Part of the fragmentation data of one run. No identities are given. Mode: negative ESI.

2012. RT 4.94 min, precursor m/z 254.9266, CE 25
strong (>30%): 186.9404

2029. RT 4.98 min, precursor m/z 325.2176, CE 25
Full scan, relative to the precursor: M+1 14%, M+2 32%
strong (>30%): 325.2171
medium (5-30%): 90.6739 97.4760 104.9742 125.8913 172.4083 179.4636

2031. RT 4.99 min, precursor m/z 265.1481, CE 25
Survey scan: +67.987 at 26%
strong (>30%): 265.1475
medium (5-30%): 109.1453 136.9911 219.8462

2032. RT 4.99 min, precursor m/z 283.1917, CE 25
strong (>30%): 283.1661 283.1920 283.2642
medium (5-30%): 283.2219

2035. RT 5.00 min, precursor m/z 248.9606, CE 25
strong (>30%): 112.9843

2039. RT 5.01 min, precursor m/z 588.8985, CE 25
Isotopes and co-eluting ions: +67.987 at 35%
strong (>30%): 97.4784 112.9843 124.0960 133.3916 134.6077 138.7906 321.7775 322.5459

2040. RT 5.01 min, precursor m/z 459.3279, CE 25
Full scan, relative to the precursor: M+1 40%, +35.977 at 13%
strong (>30%): 459.3279
medium (5-30%): 148.1723 151.0423 174.9559 245.7511 340.8128 349.9539

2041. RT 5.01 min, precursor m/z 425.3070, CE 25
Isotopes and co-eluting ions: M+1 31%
strong (>30%): 368.2358
medium (5-30%): 128.0970 304.2593 345.3070

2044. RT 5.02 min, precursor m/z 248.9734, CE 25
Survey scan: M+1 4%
strong (>30%): 248.9732
weak (<5%): 112.9844

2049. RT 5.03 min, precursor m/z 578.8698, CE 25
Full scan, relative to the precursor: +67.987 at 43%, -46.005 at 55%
strong (>30%): 79.1032 110.0310 306.9205 316.0843

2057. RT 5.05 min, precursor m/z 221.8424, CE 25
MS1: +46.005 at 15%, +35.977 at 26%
strong (>30%): 221.8422
medium (5-30%): 85.2130 97.4789 107.4234 119.6071 141.2394

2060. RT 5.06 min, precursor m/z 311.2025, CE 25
strong (>30%): 174.9552
medium (5-30%): 79.9772 146.9599 149.0964 183.1980 212.1945 242.9414 293.2153 299.9458

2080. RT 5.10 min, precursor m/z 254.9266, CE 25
strong (>30%): 186.9405
medium (5-30%): 78.9568 194.2026

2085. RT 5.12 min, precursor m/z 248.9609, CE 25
strong (>30%): 112.9844

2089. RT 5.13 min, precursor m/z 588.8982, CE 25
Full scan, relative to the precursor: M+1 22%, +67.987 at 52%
strong (>30%): 112.9841 223.1050 227.1520 248.9617 388.1563 581.9417

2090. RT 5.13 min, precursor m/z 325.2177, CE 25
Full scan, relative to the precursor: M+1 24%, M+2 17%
strong (>30%): 325.2176
medium (5-30%): 97.4776 114.0974 115.8330 207.6884 228.9162

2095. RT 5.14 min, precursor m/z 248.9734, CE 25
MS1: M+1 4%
strong (>30%): 248.9732
weak (<5%): 112.9844

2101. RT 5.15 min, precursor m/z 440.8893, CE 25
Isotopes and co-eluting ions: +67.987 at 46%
strong (>30%): 104.8721 113.0943 174.9557 222.0837 250.0620

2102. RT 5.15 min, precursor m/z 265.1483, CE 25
strong (>30%): 265.1482
medium (5-30%): 75.6233 77.2094 86.2223 103.7559 107.2569 127.5763 219.8451 234.7672 246.5332

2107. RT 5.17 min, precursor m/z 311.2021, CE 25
strong (>30%): 174.9553 311.1979
medium (5-30%): 145.0847 146.9605 149.0962 165.8591 195.8177

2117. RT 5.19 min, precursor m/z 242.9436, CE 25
strong (>30%): 146.9606 174.9554
medium (5-30%): 225.1495
weak (<5%): 135.9815

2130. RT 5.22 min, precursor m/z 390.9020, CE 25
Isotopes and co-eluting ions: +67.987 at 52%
strong (>30%): 254.9245
medium (5-30%): 76.0132 121.0570 248.2668

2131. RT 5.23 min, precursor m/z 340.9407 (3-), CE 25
strong (>30%): 97.4797 103.0524 115.9197 158.9749 184.8164 222.8409 229.7199 297.2441 380.0682 648.4769

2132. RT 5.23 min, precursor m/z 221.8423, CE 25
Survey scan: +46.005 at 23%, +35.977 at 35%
strong (>30%): 221.8419
medium (5-30%): 97.4756 97.4807 126.9946 162.8385 184.5114

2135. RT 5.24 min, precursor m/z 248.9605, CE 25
strong (>30%): 112.9844

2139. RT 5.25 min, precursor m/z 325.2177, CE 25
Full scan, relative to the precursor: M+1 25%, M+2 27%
strong (>30%): 325.2177
medium (5-30%): 76.2768 97.4748 97.4812 102.3545 115.3266 119.3298 163.1122

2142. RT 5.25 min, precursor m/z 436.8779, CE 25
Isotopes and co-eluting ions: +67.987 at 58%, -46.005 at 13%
strong (>30%): 97.4784 98.3515 128.9203 164.9263 232.9138 272.5802 273.5461

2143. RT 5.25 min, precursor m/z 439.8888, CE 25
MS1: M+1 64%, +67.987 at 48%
strong (>30%): 83.1626 97.4798 113.8882 115.6269 125.0121 126.3960 137.2666 241.4647 361.5198 399.5367

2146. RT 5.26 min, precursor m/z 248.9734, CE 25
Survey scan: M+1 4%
strong (>30%): 248.9732
weak (<5%): 112.9844

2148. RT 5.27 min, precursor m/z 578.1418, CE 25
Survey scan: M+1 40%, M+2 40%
strong (>30%): 533.1451
medium (5-30%): 343.7773 492.8889 578.1405
weak (<5%): 87.0219

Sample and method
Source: Homo sapiens
MS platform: Thermo Q Exactive Orbitrap
Sample: blank or medium control
Study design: Targeted lipidomics of RCC4 clear cell renal carcinoma cells comparing STBD1 knockdown with control shRNA cells. The study asks how STBD1 affects lipid composition and lipid droplet metabolism. Runs were acquired in positive and negative ion mode, with pooled QC runs.
Strain: RCC4
Extract: methanol-chloroform lipid extraction
Medium: DMEM with 10% fetal bovine serum
Method: negative ion mode
Genotype: control shRNA (shNC)
Material: renal cancer cells
Project: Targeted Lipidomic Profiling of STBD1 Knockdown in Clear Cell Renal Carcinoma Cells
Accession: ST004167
